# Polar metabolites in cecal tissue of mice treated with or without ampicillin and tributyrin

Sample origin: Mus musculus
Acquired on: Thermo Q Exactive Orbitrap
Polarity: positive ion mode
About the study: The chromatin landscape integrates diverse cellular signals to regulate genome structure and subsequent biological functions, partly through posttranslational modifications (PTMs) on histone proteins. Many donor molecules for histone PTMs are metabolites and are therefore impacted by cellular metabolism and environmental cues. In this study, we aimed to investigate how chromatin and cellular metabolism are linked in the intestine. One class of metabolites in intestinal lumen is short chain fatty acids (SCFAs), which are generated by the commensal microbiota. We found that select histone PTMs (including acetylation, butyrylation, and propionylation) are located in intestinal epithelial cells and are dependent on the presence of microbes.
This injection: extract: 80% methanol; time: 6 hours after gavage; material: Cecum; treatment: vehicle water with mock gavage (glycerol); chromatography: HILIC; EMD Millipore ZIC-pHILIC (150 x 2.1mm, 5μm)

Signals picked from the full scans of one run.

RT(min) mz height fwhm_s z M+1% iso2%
4.64 452.373 4.7e4 31 - - -
4.64 536.165 4.7e4 29 1 37 -
4.67 96.044 1.0e5 15 - - -
4.67 719.571 1.3e5 57 - - -
4.67 580.433 8.7e4 29 - - -
4.70 408.311 1.4e5 26 - - -
4.70 72.999 6.1e4 7 - - -
4.70 126.034 3.8e4 22 - - -
4.70 818.595 4.3e4 22 - - -
4.70 530.288 3.4e4 13 - - -
4.70 446.326 3.4e4 11 - - -
4.73 124.087 3.3e5 22 - - -
4.73 426.358 2.0e5 18 1 28 -
4.73 255.065 7.3e4 16 - - -
4.73 428.374 6.8e4 26 1 27 -
4.73 139.112 6.2e4 27 - - -
4.73 260.132 3.9e4 22 - - -
4.73 448.342 1.9e5 20 1 37 -
4.73 502.157 9.5e4 17 - - -
4.73 518.422 3.3e4 13 - - -
4.76 206.139 4.7e5 13 1 9 -
4.76 126.022 9.6e4 13 - - -
4.76 282.137 6.5e4 11 - - -
4.76 258.206 6.5e4 11 - - -
4.76 331.191 5.9e4 13 - - -
4.76 122.027 5.8e4 18 - - -
4.76 240.196 5.1e4 18 - - -
4.76 73.076 4.3e4 93 - - -
4.76 302.305 4.3e4 18 - - -
4.76 264.127 3.8e4 11 - - -
4.76 409.314 3.3e4 26 - - -
4.77 470.131 1.3e5 24 1 16 -
4.77 817.576 4.2e4 28 - - -
4.79 371.327 1.2e5 11 - - -
4.79 287.124 9.9e4 11 - - -
4.79 424.342 9.9e4 15 1 31 -
4.79 187.144 9.0e4 11 - - -
4.79 235.108 8.5e4 13 - - -
4.79 244.100 3.4e4 9 - - -
4.80 500.304 2.6e5 11 1 34 -
4.80 538.386 2.0e5 15 1 30 -
4.80 548.372 1.9e5 13 1 37 -
4.80 517.331 1.9e5 11 - - -
4.80 550.387 1.7e5 13 - - -
4.80 552.403 1.3e5 22 - - -
4.80 570.356 1.0e5 9 - - -
4.80 707.428 8.7e4 7 - - -
4.80 572.371 5.5e4 15 - - -
4.82 236.095 3.8e5 9 - - -
4.82 125.071 3.4e5 16 - - -
4.82 240.102 2.7e5 7 - - -
4.82 391.284 2.0e5 13 1 26 -
4.82 398.326 1.4e5 11 1 26 -
4.82 301.285 1.0e5 9 - - -
4.82 220.100 8.9e4 9 - - -
4.82 333.263 5.5e4 7 - - -
4.82 115.075 5.2e4 27 - - -
4.82 245.186 5.1e4 9 - - -
4.82 164.082 4.9e4 9 - - -
4.82 288.289 4.3e4 11 - - -
4.83 464.283 4.5e5 9 1 26 -
4.83 518.322 4.4e5 9 1 35 -
4.83 542.324 3.1e5 9 1 38 -
4.83 534.295 2.8e5 7 - - -
4.83 453.344 2.7e5 9 1 22 -
4.83 473.326 1.9e5 11 1 45 -
4.83 506.361 1.3e5 13 1 52 -
4.83 562.327 1.2e5 11 - - -
4.83 650.389 8.6e4 9 - - -
4.83 516.208 8.0e4 7 - - -
4.83 536.371 7.3e4 11 - - -
4.83 582.343 6.8e4 11 - - -
4.83 483.297 5.6e4 9 - - -
4.83 462.129 4.8e4 7 - - -
4.83 451.320 3.4e4 7 - - -
4.85 218.085 3.8e5 9 - - -
4.85 343.295 3.2e5 7 1 19 -
4.85 222.092 2.8e5 7 - - -
4.85 372.311 2.8e5 7 1 17 -
4.85 317.189 2.6e5 9 - - -
4.85 303.174 2.4e5 9 1 20 -
4.85 168.113 2.2e5 7 - - -
4.85 247.167 1.8e5 9 - - -
4.85 307.181 1.7e5 7 - - -
4.85 321.196 1.7e5 9 - - -
4.85 256.165 1.5e5 11 - - -
4.85 97.040 1.5e5 7 - - -
4.85 124.052 1.4e5 9 - - -
4.85 231.170 1.2e5 7 - - -
4.85 150.058 9.5e4 9 - - -
4.85 218.139 9.1e4 9 - - -
4.85 161.092 8.9e4 9 - - -
4.85 348.274 8.7e4 9 - - -
4.85 173.129 8.7e4 9 - - -
4.85 124.043 7.4e4 7 - - -
4.85 344.280 7.2e4 9 - - -
4.85 370.295 7.1e4 7 - - -
4.85 263.149 6.6e4 5 - - -
4.85 232.101 5.8e4 7 - - -
4.85 260.149 5.7e4 9 - - -
